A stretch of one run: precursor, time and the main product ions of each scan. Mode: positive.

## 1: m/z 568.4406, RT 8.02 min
101.059 <36>; 167.143 <40>; 192.181 <38>; 215.128 <36>; 265.252 <46>; 283.265 <53>; 301.271 <78>; 485.384 <53>; 486.386 <50>; 568.445 <100>

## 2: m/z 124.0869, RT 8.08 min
123.092 <29>; 123.965 <36>; 124.088 <100>

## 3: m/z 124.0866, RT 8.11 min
90.525 <29>; 124.085 <100>

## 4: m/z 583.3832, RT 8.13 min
133.098 <18>; 177.108 <13>; 221.931 <15>; 229.207 <18>; 245.140 <15>; 291.222 <15>; 329.291 <14>; 568.497 <17>; 581.429 <14>; 583.381 <100>

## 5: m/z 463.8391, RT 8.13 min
81.032 <77>; 82.989 <74>; 95.087 <100>; 117.091 <66>; 173.150 <73>; 184.885 <63>; 231.192 <61>; 272.204 <65>; 289.237 <78>; 299.232 <73>

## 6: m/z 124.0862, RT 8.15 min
123.090 <15>; 124.035 <42>; 124.088 <100>; 124.107 <14>

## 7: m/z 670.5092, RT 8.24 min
127.114 <38>; 133.086 <44>; 177.115 <60>; 181.950 <42>; 223.135 <39>; 227.228 <37>; 468.225 <37>; 481.995 <37>; 529.039 <39>; 670.504 <100>

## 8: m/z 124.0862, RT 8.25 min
95.009 <27>; 124.088 <100>

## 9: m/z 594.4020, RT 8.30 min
117.089 <99>; 131.074 <68>; 177.110 <100>; 199.093 <76>; 309.249 <70>; 385.367 <75>; 451.814 <87>; 505.945 <86>; 544.310 <75>; 555.353 <69>

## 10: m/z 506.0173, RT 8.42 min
85.103 <82>; 113.132 <73>; 133.083 <67>; 135.106 <69>; 146.095 <81>; 159.964 <76>; 161.115 <69>; 172.133 <67>; 300.295 <65>; 495.682 <100>

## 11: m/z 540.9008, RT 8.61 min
89.062 <59>; 113.130 <40>; 133.086 <100>; 177.116 <39>; 199.127 <44>; 243.148 <54>; 254.139 <46>; 264.266 <38>; 341.332 <42>; 540.902 <43>

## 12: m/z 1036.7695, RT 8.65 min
89.056 <54>; 184.880 <50>; 291.911 <50>; 341.351 <58>; 418.232 <57>; 449.182 <55>; 574.265 <53>; 750.701 <50>; 1032.456 <55>; 1036.773 <100>

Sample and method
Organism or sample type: Homo sapiens
Instrument: maXis
Time: week 8.5
Material: skin swab, Face
Treatment: personal products resumed
Clinical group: healthy
Method: C18 positive ESI, maXis Q-TOF
Dataset: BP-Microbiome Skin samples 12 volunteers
